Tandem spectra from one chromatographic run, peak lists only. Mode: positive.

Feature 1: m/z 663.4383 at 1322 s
396.2161: 2, 661.4643: 3, 663.4373: 100

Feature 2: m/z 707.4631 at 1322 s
664.4525: 5, 665.4572: 2, 707.4631: 100

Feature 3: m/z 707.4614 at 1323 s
309.2791: 3, 664.4559: 8, 665.4559: 4, 707.4634: 100

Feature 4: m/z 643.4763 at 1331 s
640.9182: 15, 641.4239: 20, 641.9285: 13, 643.4750: 100

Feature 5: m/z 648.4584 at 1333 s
226.9535: 5, 646.4497: 6, 648.4603: 100

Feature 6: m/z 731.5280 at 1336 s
664.4545: 21, 665.4622: 11, 728.9707: 7, 729.4738: 6, 729.9782: 8, 731.5283: 100

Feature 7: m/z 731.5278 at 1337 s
664.4551: 13, 665.4575: 6, 728.9739: 3, 729.4730: 5, 729.9775: 5, 731.5272: 100

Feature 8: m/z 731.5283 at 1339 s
256.9609: 3, 664.4555: 10, 665.4603: 4, 699.5045: 2, 728.9714: 2, 729.4791: 4, 729.9791: 3, 731.5283: 100

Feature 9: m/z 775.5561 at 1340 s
773.5052: 5, 775.5547: 100

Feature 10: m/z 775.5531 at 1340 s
774.5053: 4, 775.5529: 100

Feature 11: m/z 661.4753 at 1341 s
658.9355: 3, 661.4747: 100

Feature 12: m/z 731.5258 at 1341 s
664.4528: 14, 665.4590: 5, 728.9696: 5, 729.4713: 6, 729.9644: 3, 731.5253: 100

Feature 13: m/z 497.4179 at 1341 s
90.9767: 17, 158.9641: 16, 226.9518: 39, 495.4008: 4, 497.4171: 100

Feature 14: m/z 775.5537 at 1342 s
773.5034: 2, 775.5529: 100

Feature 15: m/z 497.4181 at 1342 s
90.9763: 7, 158.9645: 7, 226.9517: 20, 497.4175: 100

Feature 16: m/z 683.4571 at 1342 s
120.0038: 9, 653.4453: 22, 654.4506: 11, 683.4559: 100

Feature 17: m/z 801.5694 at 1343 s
664.4568: 13, 801.5675: 100

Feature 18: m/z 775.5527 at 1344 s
773.5015: 2, 775.5535: 100

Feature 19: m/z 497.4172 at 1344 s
90.9766: 8, 158.9641: 6, 226.9516: 22, 495.4025: 2, 497.4180: 100

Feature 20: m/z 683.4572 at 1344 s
120.0028: 10, 548.4655: 13, 549.4713: 5, 653.4472: 30, 654.4511: 11, 683.4573: 100

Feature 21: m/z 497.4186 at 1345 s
90.9770: 9, 158.9645: 9, 226.9519: 23, 495.4028: 2, 497.4182: 100

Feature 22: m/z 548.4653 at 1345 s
546.4073: 7, 548.4640: 100

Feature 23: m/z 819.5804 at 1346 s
90.9764: 6, 120.0030: 3, 226.9519: 10, 683.4567: 9, 684.4615: 6, 705.4393: 3, 819.5806: 100

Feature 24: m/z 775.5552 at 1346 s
774.5100: 4, 775.0101: 2, 775.5544: 100

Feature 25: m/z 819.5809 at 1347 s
90.9771: 5, 158.9643: 2, 226.9520: 12, 683.4608: 7, 684.4640: 2, 819.5814: 100

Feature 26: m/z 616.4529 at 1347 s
548.4663: 100, 549.4695: 37, 550.4756: 6

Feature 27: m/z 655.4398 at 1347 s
653.4236: 6, 653.9249: 4, 655.4391: 100

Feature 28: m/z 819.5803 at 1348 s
90.9766: 4, 226.9524: 15, 548.4601: 2, 683.4584: 4, 684.4601: 2, 819.5811: 100

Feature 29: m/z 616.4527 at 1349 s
548.4650: 100, 549.4697: 38, 550.4709: 6

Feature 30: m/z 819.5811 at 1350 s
90.9767: 5, 158.9648: 2, 226.9518: 18, 683.4580: 2, 819.5815: 100

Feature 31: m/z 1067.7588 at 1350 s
1065.7411: 8, 1067.7593: 100

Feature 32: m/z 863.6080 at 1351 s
862.5970: 3, 863.6079: 100

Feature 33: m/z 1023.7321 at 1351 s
90.9770: 5, 226.9528: 13, 648.4619: 4, 1021.7164: 10, 1023.7328: 100

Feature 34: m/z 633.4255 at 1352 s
90.9769: 7, 158.9642: 3, 226.9519: 22, 362.9267: 7, 633.4265: 100

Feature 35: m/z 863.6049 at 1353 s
660.4590: 2, 863.6061: 100

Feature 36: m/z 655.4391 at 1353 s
654.4316: 14, 654.9332: 13, 655.4383: 100

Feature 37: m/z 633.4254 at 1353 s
90.9768: 7, 226.9520: 17, 294.9403: 3, 362.9274: 4, 633.4268: 100

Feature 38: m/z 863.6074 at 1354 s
226.9503: 2, 863.6058: 100

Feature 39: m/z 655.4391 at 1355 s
654.4308: 11, 654.9325: 6, 655.4386: 100

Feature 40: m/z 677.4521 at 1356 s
643.4377: 2, 677.4517: 100

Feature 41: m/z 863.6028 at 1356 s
861.5948: 3, 863.6071: 100

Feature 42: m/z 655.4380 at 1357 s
621.4252: 3, 653.4438: 3, 655.4400: 100

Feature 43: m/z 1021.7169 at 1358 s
226.9519: 4, 1021.7140: 100

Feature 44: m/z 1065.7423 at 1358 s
771.5229: 5, 1065.7424: 100

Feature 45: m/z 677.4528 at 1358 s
643.4383: 4, 643.9421: 3, 675.4914: 2, 677.4520: 100

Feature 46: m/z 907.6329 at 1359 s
226.9517: 3, 907.6331: 100

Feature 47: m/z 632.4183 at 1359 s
90.9773: 6, 226.9515: 17, 362.9268: 5, 632.4184: 100

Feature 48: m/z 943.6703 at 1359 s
943.6693: 100

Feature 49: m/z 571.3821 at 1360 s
569.4021: 3, 571.3815: 100

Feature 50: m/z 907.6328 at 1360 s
226.9512: 3, 907.6337: 100

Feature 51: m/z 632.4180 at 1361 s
90.9770: 6, 226.9516: 15, 362.9287: 4, 632.4185: 100

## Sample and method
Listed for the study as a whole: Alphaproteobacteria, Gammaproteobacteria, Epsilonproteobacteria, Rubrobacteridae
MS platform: maXis
Sample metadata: material: bacterial cells; extract: acetone extract of biomass; method: C18 reversed phase, positive ESI, maXis QToF
Dataset: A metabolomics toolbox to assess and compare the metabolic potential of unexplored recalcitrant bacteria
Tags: recalcitrant bacteria, marine bacteria, soil bacteria, novel bacteria species
